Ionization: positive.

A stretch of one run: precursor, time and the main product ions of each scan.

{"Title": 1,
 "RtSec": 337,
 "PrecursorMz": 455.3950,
 "ms2": [[83.0768, 0.05], [95.0564, 0.07], [113.0716, 0.20], [114.0779, 0.05], [131.0866, 0.07], [133.1018, 0.07], [135.1190, 0.05], [138.1404, 0.07], [139.0839, 0.05], [149.0967, 0.05], [157.0979, 0.41], [174.1204, 0.18], [185.1358, 0.06], [194.1636, 0.06], [195.1244, 0.09], [201.0296, 0.07], [216.1398, 0.06], [217.1838, 0.07], [219.1402, 0.06], [239.0429, 0.06], [249.0924, 0.05], [282.2782, 0.69], [283.1549, 0.08], [283.2793, 0.10], [284.2724, 0.10], [291.2162, 0.07], [352.1902, 0.06], [365.1964, 0.06], [391.1377, 0.06], [401.1712, 0.08], [407.2832, 0.06], [430.1909, 0.06], [437.3834, 0.10], [452.3191, 0.09], [453.3350, 0.11], [455.3937, 1.00]]}

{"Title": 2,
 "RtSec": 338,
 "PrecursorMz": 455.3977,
 "ms2": [[93.0668, 0.10], [96.0874, 0.06], [113.0704, 0.07], [123.1189, 0.07], [157.0989, 0.39], [165.0962, 0.07], [172.1221, 0.06], [174.1283, 0.14], [201.0368, 0.11], [210.1429, 0.06], [215.1779, 0.06], [240.0556, 0.06], [252.1098, 0.07], [265.1099, 0.06], [282.2785, 0.71], [283.2869, 0.20], [311.1445, 0.06], [326.3106, 0.08], [371.1587, 0.07], [376.1997, 0.08], [379.1550, 0.07], [383.2969, 0.07], [392.2801, 0.06], [395.1342, 0.07], [409.1444, 0.10], [409.1776, 0.07], [409.6668, 0.07], [421.6539, 0.06], [430.1800, 0.07], [432.1460, 0.07], [437.2492, 0.06], [442.2392, 0.07], [452.3623, 0.07], [453.2694, 0.10], [453.3245, 0.06], [455.3937, 1.00]]}

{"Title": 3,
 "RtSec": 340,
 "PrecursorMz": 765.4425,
 "ms2": [[102.0756, 0.25], [113.0631, 0.29], [123.0875, 0.20], [131.0858, 0.20], [144.0775, 0.20], [151.0779, 0.21], [153.0917, 0.31], [171.0810, 0.33], [184.0755, 0.28], [207.1055, 0.21], [217.1353, 0.21], [221.0536, 0.22], [227.1990, 0.29], [269.0754, 0.21], [277.1548, 0.21], [294.1723, 0.28], [319.2482, 0.21], [327.2206, 0.24], [354.2019, 0.20], [357.1821, 0.21], [378.1599, 0.28], [398.2205, 0.33], [415.2606, 0.21], [430.2397, 0.26], [441.1819, 0.20], [467.2821, 0.26], [506.2554, 0.23], [507.2603, 0.26], [543.3396, 0.21], [577.3347, 0.51], [727.4424, 0.28], [755.4258, 0.20], [757.4628, 0.22], [762.4160, 0.41], [763.4404, 1.00], [763.5643, 0.22]]}

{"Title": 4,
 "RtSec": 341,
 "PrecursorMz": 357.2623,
 "ms2": [[141.0222, 0.02], [143.0829, 0.02], [151.0727, 0.03], [153.0903, 0.02], [154.9768, 0.02], [157.0842, 0.02], [172.0359, 0.03], [189.0858, 0.02], [189.1296, 0.03], [192.1410, 0.02], [197.1295, 0.02], [199.0240, 0.03], [202.1242, 0.07], [215.0310, 0.02], [219.1796, 0.05], [222.0965, 0.02], [239.1286, 0.03], [254.2520, 0.03], [258.1586, 0.03], [264.1076, 0.03], [264.1369, 0.03], [282.1814, 0.02], [282.2779, 0.15], [283.1943, 0.02], [283.2812, 0.02], [286.1905, 0.02], [301.0915, 0.02], [303.2651, 0.02], [312.2358, 0.02], [319.1875, 0.02], [326.3085, 0.03], [327.1466, 0.02], [337.1413, 0.04], [354.1853, 0.03], [355.2761, 0.02], [357.2630, 1.00]]}

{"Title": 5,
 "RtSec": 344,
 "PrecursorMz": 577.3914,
 "ms2": [[123.0343, 0.02], [133.0871, 0.03], [143.0862, 0.02], [149.1443, 0.02], [151.1034, 0.02], [163.1136, 0.02], [193.1218, 0.02], [199.1244, 0.02], [217.1180, 0.02], [227.1351, 0.02], [232.1259, 0.02], [235.1572, 0.02], [252.2277, 0.02], [253.1744, 0.02], [275.1172, 0.02], [293.1993, 0.02], [314.1853, 0.02], [343.2538, 0.02], [362.7425, 0.02], [364.2557, 0.02], [387.2488, 0.03], [400.6943, 0.02], [407.2428, 0.02], [415.2238, 0.02], [437.2586, 0.02], [438.1707, 0.02], [443.7456, 0.02], [491.3644, 0.02], [493.2689, 0.02], [524.2395, 0.02], [541.3367, 0.02], [557.3127, 0.02], [574.3466, 0.03], [574.8753, 0.02], [575.3488, 0.14], [577.3916, 1.00]]}

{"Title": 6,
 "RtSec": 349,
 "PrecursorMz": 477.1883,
 "ms2": [[97.0997, 0.10], [121.1064, 0.06], [133.1060, 0.09], [146.0804, 0.06], [147.1228, 0.07], [165.0975, 0.09], [197.0194, 0.06], [199.0234, 0.08], [201.1286, 0.06], [221.1363, 0.07], [227.1561, 0.06], [235.0089, 0.08], [241.1768, 0.06], [253.0914, 0.07], [282.2792, 0.12], [344.1991, 0.06], [391.1090, 0.07], [411.1214, 0.08], [411.1475, 0.07], [413.1445, 0.07], [431.1586, 0.15], [432.1580, 0.11], [449.1657, 0.13], [450.1683, 0.13], [454.1697, 1.00], [455.1712, 0.18], [457.3069, 0.12], [457.3420, 0.06], [458.3152, 0.07], [459.3159, 0.07], [472.1786, 0.57], [473.1788, 0.06], [475.2482, 0.09], [475.3058, 0.14], [475.3527, 0.13], [477.1884, 0.06]]}

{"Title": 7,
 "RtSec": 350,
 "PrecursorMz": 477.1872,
 "ms2": [[81.0652, 0.07], [85.1029, 0.07], [108.0882, 0.06], [109.0970, 0.10], [111.1128, 0.07], [133.0859, 0.10], [159.1088, 0.08], [239.2361, 0.07], [327.1683, 0.08], [336.6823, 0.06], [341.0728, 0.07], [379.0817, 0.08], [384.1006, 0.07], [385.1173, 0.08], [395.1273, 0.10], [400.1883, 0.07], [404.1342, 0.08], [409.1046, 0.09], [411.1286, 0.13], [413.1418, 0.07], [429.1137, 0.07], [431.1512, 0.28], [432.1614, 0.07], [436.1497, 0.13], [436.4016, 0.11], [439.3483, 0.09], [449.1635, 0.34], [454.1707, 1.00], [455.1747, 0.12], [457.3147, 0.20], [472.1818, 0.44], [473.1855, 0.21], [474.1939, 0.07], [474.3105, 0.08], [475.2627, 0.14], [475.3189, 0.20]]}

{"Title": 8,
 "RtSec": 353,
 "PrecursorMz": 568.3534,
 "ms2": [[81.0673, 0.06], [87.0609, 0.05], [89.0603, 0.18], [123.1210, 0.07], [125.0949, 0.06], [133.0864, 0.11], [153.0794, 0.04], [166.0901, 0.10], [167.1723, 0.04], [177.1048, 0.06], [188.0997, 0.06], [245.1401, 0.08], [254.1434, 0.04], [299.2668, 0.05], [307.2631, 0.52], [308.2710, 0.10], [345.2427, 0.05], [392.2217, 0.04], [435.3045, 0.04], [507.2920, 0.04], [529.2488, 0.05], [548.3531, 0.17], [548.8560, 0.05], [551.3226, 0.04], [551.3558, 0.04], [553.3469, 0.05], [559.3051, 0.05], [565.2224, 0.06], [565.3016, 0.27], [565.3378, 0.20], [565.7530, 0.04], [565.8431, 0.14], [566.3034, 0.09], [566.3995, 0.09], [568.3501, 1.00]]}

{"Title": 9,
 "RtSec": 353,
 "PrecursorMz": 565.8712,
 "ms2": [[89.0579, 0.37], [91.0561, 0.12], [95.0870, 0.13], [125.0968, 0.10], [133.0856, 0.28], [173.0781, 0.10], [173.1265, 0.10], [175.1464, 0.10], [177.1129, 0.12], [181.0760, 0.10], [199.1264, 0.11], [221.1394, 0.14], [225.0941, 0.10], [263.2389, 0.12], [265.1537, 0.11], [276.1559, 0.15], [282.2835, 0.17], [307.2611, 1.00], [308.2693, 0.16], [349.2362, 0.11], [357.2232, 0.10], [404.2582, 0.10], [407.6788, 0.10], [421.1917, 0.12], [460.7488, 0.12], [528.3167, 0.11], [545.8790, 0.10], [546.3824, 0.11], [548.3495, 0.21], [548.8652, 0.23], [559.5887, 0.12], [560.3015, 0.10], [562.8574, 0.13], [563.3078, 0.21], [563.3574, 0.20], [564.3685, 0.11]]}

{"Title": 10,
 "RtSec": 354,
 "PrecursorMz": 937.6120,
 "ms2": [[89.0595, 0.01], [99.0448, 0.01], [133.0874, 0.02], [145.1029, 0.01], [184.0710, 0.01], [227.1606, 0.01], [267.1949, 0.01], [307.2673, 0.02], [308.2621, 0.02], [323.1398, 0.01], [325.3241, 0.05], [326.3225, 0.01], [345.2108, 0.01], [349.2023, 0.01], [587.4355, 0.01], [593.2859, 0.01], [599.2703, 0.01], [625.4382, 0.01], [628.3484, 0.01], [640.3631, 0.01], [665.3053, 0.01], [683.4491, 0.01], [711.3878, 0.01], [823.4961, 0.01], [840.5767, 0.01], [898.6147, 0.01], [899.6043, 0.01], [932.6466, 0.02], [933.4177, 0.01], [933.4809, 0.01], [933.5606, 0.01], [933.6640, 0.09], [934.6642, 0.03], [935.5569, 0.01], [935.6459, 0.01], [937.6098, 1.00]]}

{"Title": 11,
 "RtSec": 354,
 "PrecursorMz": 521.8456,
 "ms2": [[93.0722, 0.06], [95.0857, 0.09], [104.1053, 0.12], [109.1048, 0.05], [124.9994, 0.10], [133.0924, 0.10], [159.1224, 0.08], [166.0894, 0.06], [177.1168, 0.10], [184.0757, 0.50], [191.1067, 0.08], [225.0993, 0.08], [245.2266, 0.10], [254.1393, 0.09], [263.2371, 0.14], [277.1018, 0.07], [307.2644, 0.43], [308.2681, 0.19], [309.2630, 0.09], [326.3033, 0.09], [395.1371, 0.06], [396.1376, 0.07], [414.1679, 0.06], [432.1757, 0.07], [450.1709, 0.10], [455.1746, 0.15], [456.1762, 0.11], [458.1620, 0.07], [473.1747, 0.11], [474.1791, 0.13], [478.1774, 0.08], [504.8282, 0.08], [507.3700, 0.06], [519.2859, 0.07], [519.3401, 0.08], [520.3428, 1.00]]}

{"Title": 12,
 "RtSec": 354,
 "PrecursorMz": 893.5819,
 "ms2": [[89.0559, 0.01], [133.0845, 0.01], [193.0860, 0.01], [245.0395, 0.01], [263.1604, 0.01], [265.1480, 0.01], [307.2630, 0.03], [308.2652, 0.02], [309.2700, 0.01], [317.1715, 0.01], [325.3211, 0.06], [325.3552, 0.01], [326.2018, 0.01], [326.3179, 0.01], [353.1441, 0.01], [375.2425, 0.01], [393.3263, 0.01], [508.2569, 0.01], [525.3170, 0.01], [544.3270, 0.01], [557.7579, 0.01], [710.4475, 0.01], [710.9427, 0.01], [719.4276, 0.01], [768.3704, 0.01], [779.4651, 0.01], [854.5897, 0.02], [871.4843, 0.01], [889.3730, 0.01], [889.4756, 0.01], [889.6318, 0.05], [890.5190, 0.01], [890.6437, 0.02], [891.5068, 0.02], [891.6384, 0.01], [893.5839, 1.00]]}

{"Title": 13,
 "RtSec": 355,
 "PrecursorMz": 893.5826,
 "ms2": [[133.0855, 0.01], [175.0844, 0.01], [221.1396, 0.01], [231.1354, 0.01], [307.2611, 0.05], [308.2662, 0.03], [325.3218, 0.04], [326.3239, 0.01], [327.3399, 0.01], [347.2023, 0.01], [367.1602, 0.01], [393.3293, 0.01], [402.2769, 0.01], [421.2299, 0.01], [479.4168, 0.01], [493.3256, 0.01], [596.3328, 0.01], [710.4541, 0.01], [779.4878, 0.02], [790.3510, 0.01], [795.5359, 0.01], [873.5636, 0.01], [889.5319, 0.01], [889.6280, 0.07], [890.4935, 0.01], [890.5396, 0.01], [890.6443, 0.03], [891.4765, 0.01], [891.5142, 0.01], [891.6313, 0.02], [893.5837, 1.00]]}

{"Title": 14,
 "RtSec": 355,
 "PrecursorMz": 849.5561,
 "ms2": [[89.0599, 0.01], [124.9999, 0.01], [133.0835, 0.02], [150.0979, 0.01], [156.0823, 0.01], [169.1149, 0.01], [192.1069, 0.01], [195.0961, 0.01], [227.1250, 0.01], [263.1852, 0.01], [307.2635, 0.02], [308.2667, 0.04], [309.2685, 0.01], [325.3215, 0.07], [326.3240, 0.01], [343.1899, 0.01], [399.2075, 0.01], [465.0269, 0.01], [483.3161, 0.01], [487.3095, 0.01], [489.2330, 0.01], [699.4160, 0.01], [735.3716, 0.01], [735.4450, 0.03], [752.5134, 0.01], [811.5911, 0.01], [845.4684, 0.01], [845.5334, 0.01], [845.6071, 0.03], [846.4629, 0.01], [846.5178, 0.01], [846.6079, 0.03], [847.4412, 0.01], [847.5355, 0.01], [847.6014, 0.01], [849.5559, 1.00]]}

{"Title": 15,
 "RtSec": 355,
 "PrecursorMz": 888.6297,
 "ms2": [[133.0842, 0.15], [137.0917, 0.08], [143.1145, 0.05], [147.1145, 0.05], [151.1153, 0.07], [157.0814, 0.06], [179.1821, 0.05], [197.1314, 0.05], [227.1211, 0.06], [263.2371, 0.06], [281.0535, 0.06], [282.2835, 0.05], [291.1984, 0.06], [305.1680, 0.06], [307.2635, 1.00], [308.2672, 0.21], [325.3255, 0.31], [326.3254, 0.13], [351.2910, 0.07], [393.2983, 0.06], [395.3132, 0.09], [433.2533, 0.06], [439.3390, 0.06], [451.3108, 0.06], [487.2632, 0.05], [595.3301, 0.10], [636.3201, 0.05], [657.3434, 0.06], [779.4656, 0.07], [779.5139, 0.09], [791.2885, 0.05], [884.4742, 0.06], [886.4902, 0.10], [886.5439, 0.20], [887.0517, 0.14], [888.6283, 0.82]]}

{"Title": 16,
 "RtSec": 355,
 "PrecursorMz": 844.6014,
 "ms2": [[81.0607, 0.04], [89.0574, 0.18], [133.0874, 0.19], [135.1168, 0.04], [157.1015, 0.05], [159.1018, 0.07], [171.1087, 0.07], [173.0861, 0.05], [177.1110, 0.04], [203.1837, 0.04], [307.2644, 1.00], [308.2685, 0.18], [325.2852, 0.06], [325.3239, 0.23], [326.3226, 0.09], [351.1946, 0.05], [351.2885, 0.06], [355.2182, 0.06], [397.1631, 0.07], [415.1800, 0.06], [435.1961, 0.05], [463.2817, 0.09], [502.3865, 0.04], [521.2839, 0.04], [551.2912, 0.05], [675.4047, 0.05], [735.4498, 0.13], [809.5697, 0.08], [810.5618, 0.10], [819.4921, 0.05], [827.5689, 0.09], [828.5823, 0.05], [841.5560, 0.09], [842.5159, 0.16], [843.0242, 0.09], [844.6005, 0.49]]}

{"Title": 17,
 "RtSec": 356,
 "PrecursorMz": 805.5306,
 "ms2": [[211.0978, 0.01], [282.3087, 0.01], [305.1162, 0.01], [307.2377, 0.01], [307.2635, 0.03], [309.2689, 0.01], [325.3199, 0.02], [326.3177, 0.01], [331.1765, 0.01], [387.2648, 0.01], [397.1752, 0.01], [415.1789, 0.01], [440.3716, 0.01], [507.2832, 0.01], [622.3739, 0.01], [628.5079, 0.01], [632.7789, 0.01], [663.2654, 0.01], [691.4260, 0.02], [705.1258, 0.01], [707.4996, 0.02], [708.4835, 0.01], [719.9377, 0.01], [755.3893, 0.01], [755.4368, 0.01], [760.3879, 0.01], [766.5375, 0.02], [801.4529, 0.01], [801.5811, 0.05], [801.7088, 0.01], [802.4214, 0.01], [802.4858, 0.01], [802.5799, 0.03], [803.4774, 0.02], [803.6030, 0.01], [805.5297, 1.00]]}

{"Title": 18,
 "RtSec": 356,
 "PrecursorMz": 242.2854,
 "ms2": [[85.0987, 0.10], [99.1128, 0.05], [127.0782, 0.04], [155.9725, 0.06], [182.0552, 0.05], [189.1254, 0.05], [225.1485, 0.04], [230.8677, 0.04], [242.2859, 1.00]]}

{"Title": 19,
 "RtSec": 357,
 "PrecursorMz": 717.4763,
 "ms2": [[85.0971, 0.05], [87.0431, 0.04], [96.0905, 0.04], [111.0729, 0.04], [133.0886, 0.11], [173.1047, 0.04], [177.1118, 0.11], [193.1604, 0.05], [199.1236, 0.06], [265.1704, 0.07], [293.2049, 0.05], [294.2075, 0.04], [325.3210, 0.11], [331.0500, 0.04], [334.2091, 0.05], [337.1988, 0.05], [368.6597, 0.04], [381.6840, 0.04], [419.2838, 0.05], [509.3050, 0.05], [527.3454, 0.05], [532.8579, 0.05], [604.3366, 0.04], [634.8897, 0.04], [666.2055, 0.04], [677.4218, 0.05], [686.3944, 0.04], [696.4570, 0.04], [714.4097, 0.09], [714.4683, 0.05], [715.3503, 0.06], [715.4032, 0.13], [715.4666, 0.10], [715.8932, 0.05], [715.9604, 0.05], [717.4769, 1.00]]}

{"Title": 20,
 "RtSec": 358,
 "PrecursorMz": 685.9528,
 "ms2": [[85.0957, 0.13], [133.0850, 0.75], [144.0733, 0.15], [145.1011, 0.13], [155.1049, 0.20], [175.1108, 0.18], [177.1120, 0.33], [184.0722, 0.13], [199.1253, 0.13], [209.1523, 0.16], [221.1374, 0.16], [243.1528, 0.13], [265.1677, 0.31], [274.1710, 0.14], [283.2098, 0.14], [289.1605, 0.12], [307.2007, 0.20], [325.3244, 0.17], [377.2166, 0.13], [386.1781, 0.14], [463.2519, 0.12], [463.2871, 0.12], [503.2781, 0.13], [535.2815, 0.18], [667.3823, 0.12], [674.9595, 0.19], [675.4641, 0.19], [677.4364, 0.38], [677.9434, 0.17], [682.4362, 0.15], [683.3939, 0.14], [683.4739, 0.68], [683.5643, 0.13], [683.9845, 0.17], [684.3873, 0.22], [685.9538, 1.00]]}

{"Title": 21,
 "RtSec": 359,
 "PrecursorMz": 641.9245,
 "ms2": [[85.0990, 0.14], [87.0420, 0.09], [89.0610, 0.26], [102.0677, 0.08], [109.0942, 0.08], [117.0932, 0.09], [133.0860, 0.39], [149.1293, 0.07], [155.1005, 0.07], [177.1137, 0.23], [199.1261, 0.09], [221.1391, 0.33], [265.1676, 0.09], [275.2037, 0.08], [287.1714, 0.07], [309.1730, 0.09], [313.7481, 0.07], [430.2829, 0.06], [455.3188, 0.07], [458.2822, 0.10], [561.3342, 0.06], [605.3928, 0.10], [616.3392, 0.07], [624.4642, 0.07], [625.4490, 0.06], [630.9349, 0.15], [631.4368, 0.11], [633.4075, 0.30], [633.9127, 0.12], [638.5374, 0.07], [639.3230, 0.10], [639.4365, 0.16], [639.8864, 0.08], [639.9506, 0.28], [640.3914, 0.12], [641.9271, 1.00]]}

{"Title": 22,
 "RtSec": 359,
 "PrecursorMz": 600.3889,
 "ms2": [[89.0591, 0.43], [93.0717, 0.12], [111.1142, 0.13], [124.0831, 0.14], [133.0868, 0.37], [134.0881, 0.32], [144.0767, 0.14], [155.0988, 0.32], [168.1104, 0.16], [177.1090, 0.40], [199.1253, 0.15], [210.1123, 0.13], [221.1413, 0.15], [222.1357, 0.19], [232.1332, 0.19], [254.1493, 0.27], [257.2449, 0.17], [265.1675, 0.21], [294.2085, 0.14], [371.2423, 0.15], [423.1350, 0.14], [481.3783, 0.13], [505.7993, 0.12], [514.5480, 0.12], [523.2825, 0.14], [568.3550, 0.12], [589.3855, 0.12], [589.8939, 0.28], [597.3691, 0.75], [597.8944, 1.00], [598.3974, 0.69]]}

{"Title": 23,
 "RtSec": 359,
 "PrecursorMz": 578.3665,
 "ms2": [[85.1001, 0.07], [89.0586, 0.14], [102.0670, 0.04], [111.1157, 0.03], [117.0898, 0.04], [122.0633, 0.04], [133.0854, 0.22], [144.0780, 0.04], [155.1017, 0.05], [166.0895, 0.05], [177.1139, 0.14], [178.1141, 0.03], [181.0872, 0.03], [188.1034, 0.05], [199.1216, 0.04], [221.1382, 0.10], [243.1528, 0.06], [254.1469, 0.04], [293.2076, 0.03], [294.2083, 0.03], [301.2779, 0.04], [331.1757, 0.03], [333.1988, 0.03], [359.1881, 0.03], [363.2997, 0.03], [483.2852, 0.03], [494.2929, 0.03], [538.9695, 0.02], [560.4093, 0.03], [567.3666, 0.04], [567.8798, 0.06], [575.3136, 0.05], [575.3510, 0.09], [575.8787, 0.25], [576.3881, 0.12], [578.3636, 1.00]]}

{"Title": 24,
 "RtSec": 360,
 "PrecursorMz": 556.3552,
 "ms2": [[85.1002, 0.05], [89.0583, 0.10], [97.1020, 0.02], [99.1130, 0.03], [102.0674, 0.06], [113.1302, 0.04], [124.0825, 0.05], [131.0716, 0.03], [133.0847, 0.19], [144.0762, 0.03], [155.0963, 0.08], [177.1118, 0.12], [188.1043, 0.06], [199.1262, 0.06], [221.1361, 0.08], [227.1279, 0.03], [227.2048, 0.04], [232.1262, 0.05], [239.1531, 0.02], [243.1538, 0.03], [265.1695, 0.02], [276.1559, 0.02], [461.2704, 0.05], [461.7641, 0.03], [462.2734, 0.02], [537.3350, 0.03], [545.3563, 0.11], [545.8645, 0.07], [553.3417, 0.11], [553.3893, 0.02], [553.8704, 0.11], [554.3743, 0.17], [554.6719, 0.04], [556.3527, 1.00]]}

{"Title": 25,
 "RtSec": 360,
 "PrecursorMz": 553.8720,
 "ms2": [[85.0985, 0.15], [89.0574, 0.69], [93.0674, 0.14], [99.1179, 0.21], [102.0684, 0.22], [113.1316, 0.18], [131.0829, 0.17], [133.0825, 0.99], [139.0718, 0.17], [146.0971, 0.14], [155.1026, 0.15], [177.1121, 0.81], [188.1045, 0.22], [207.1388, 0.17], [210.1172, 0.53], [221.1410, 0.43], [227.2021, 0.27], [232.1289, 0.17], [243.1504, 0.16], [245.1411, 0.19], [254.1441, 0.45], [257.2480, 0.14], [265.1609, 0.23], [293.2230, 0.15], [364.3115, 0.15], [458.7867, 0.28], [461.2680, 0.23], [523.8568, 0.16], [542.8924, 0.18], [545.3519, 0.42], [545.8630, 0.56], [546.3659, 0.15], [551.3153, 0.29], [551.3930, 0.28], [552.3372, 0.18], [553.8734, 1.00]]}

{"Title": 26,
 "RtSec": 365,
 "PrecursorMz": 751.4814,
 "ms2": [[89.0592, 0.01], [133.0854, 0.01], [184.0713, 0.01], [227.2016, 0.01], [228.2027, 0.01], [321.2509, 0.01], [551.3007, 0.01], [552.3062, 0.01], [730.4918, 0.01], [747.5366, 0.02], [748.5363, 0.01], [749.3560, 0.01], [749.4367, 0.02], [749.5242, 0.02], [751.4824, 1.00]]}

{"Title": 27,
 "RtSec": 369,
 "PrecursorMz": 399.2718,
 "ms2": [[115.9574, 0.03], [116.9617, 0.01], [133.9680, 0.01], [139.0746, 0.01], [141.1034, 0.01], [142.0983, 0.01], [147.0072, 0.01], [147.0364, 0.01], [151.0443, 0.01], [160.1100, 0.01], [211.7873, 0.01], [229.9247, 0.01], [271.1448, 0.01], [282.2799, 0.10], [283.2761, 0.03], [284.2708, 0.01], [285.0000, 0.01], [287.1128, 0.01], [311.9479, 0.01], [328.9948, 0.01], [347.9999, 0.01], [352.3273, 0.01], [356.1903, 0.01], [367.0010, 0.01], [369.0101, 0.01], [377.0055, 0.01], [377.9907, 0.01], [380.3209, 0.01], [397.2036, 0.01], [397.2332, 0.01], [397.2923, 0.03], [397.3375, 0.02], [399.2719, 1.00]]}

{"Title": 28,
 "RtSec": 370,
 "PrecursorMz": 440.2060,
 "ms2": [[89.0584, 0.42], [91.0358, 0.19], [95.0844, 0.61], [99.1148, 0.19], [109.1020, 0.15], [132.9617, 0.15], [133.0834, 0.20], [137.1335, 0.19], [177.1153, 0.30], [221.1338, 0.18], [225.0217, 0.38], [227.0396, 0.27], [227.2008, 0.77], [228.2016, 0.41], [231.0530, 0.15], [233.0661, 0.16], [239.2353, 0.32], [240.0644, 0.60], [243.0341, 0.59], [245.1341, 0.23], [259.0537, 0.14], [261.0442, 1.00], [277.0956, 0.17], [279.0536, 0.21], [299.0544, 0.21], [312.0872, 0.55], [313.2746, 0.29], [317.0728, 0.21], [326.2975, 0.17], [327.3138, 0.21], [423.1953, 0.15], [437.3914, 0.33], [438.2593, 0.61], [438.3477, 0.18], [438.3965, 0.15], [440.2038, 0.25]]}

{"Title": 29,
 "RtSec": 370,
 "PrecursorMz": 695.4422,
 "ms2": [[85.0989, 0.03], [89.0597, 0.09], [99.1159, 0.03], [102.0665, 0.03], [111.1177, 0.03], [113.1303, 0.03], [124.0785, 0.02], [125.0944, 0.02], [133.0869, 0.14], [144.0769, 0.04], [146.0942, 0.02], [161.1203, 0.02], [166.0889, 0.03], [177.1131, 0.10], [178.1164, 0.02], [188.1045, 0.03], [210.1129, 0.02], [221.1429, 0.04], [233.0612, 0.02], [243.1488, 0.03], [265.1648, 0.04], [323.2319, 0.02], [353.2134, 0.02], [463.2536, 0.02], [535.3292, 0.02], [593.3458, 0.04], [684.4464, 0.02], [684.9561, 0.08], [685.4395, 0.04], [685.9481, 0.03], [692.4187, 0.06], [692.4699, 0.03], [692.9572, 0.40], [693.4684, 0.89], [695.4362, 1.00]]}

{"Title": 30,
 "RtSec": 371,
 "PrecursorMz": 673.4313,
 "ms2": [[80.0542, 0.02], [85.1011, 0.01], [89.0582, 0.09], [99.1181, 0.04], [102.0687, 0.02], [133.0866, 0.13], [144.0784, 0.04], [155.0987, 0.03], [166.0913, 0.03], [177.1113, 0.09], [199.1308, 0.01], [221.1391, 0.05], [227.2352, 0.02], [232.1298, 0.03], [243.1537, 0.02], [265.1657, 0.04], [271.2606, 0.02], [298.1655, 0.03], [309.1895, 0.02], [315.2828, 0.02], [320.1830, 0.02], [323.2346, 0.03], [367.7543, 0.02], [375.1974, 0.02], [399.2693, 0.02], [662.4269, 0.06], [662.9447, 0.04], [663.4475, 0.03], [670.4182, 0.06], [670.9443, 0.32], [671.4471, 0.30], [671.5252, 0.02], [673.4249, 1.00]]}
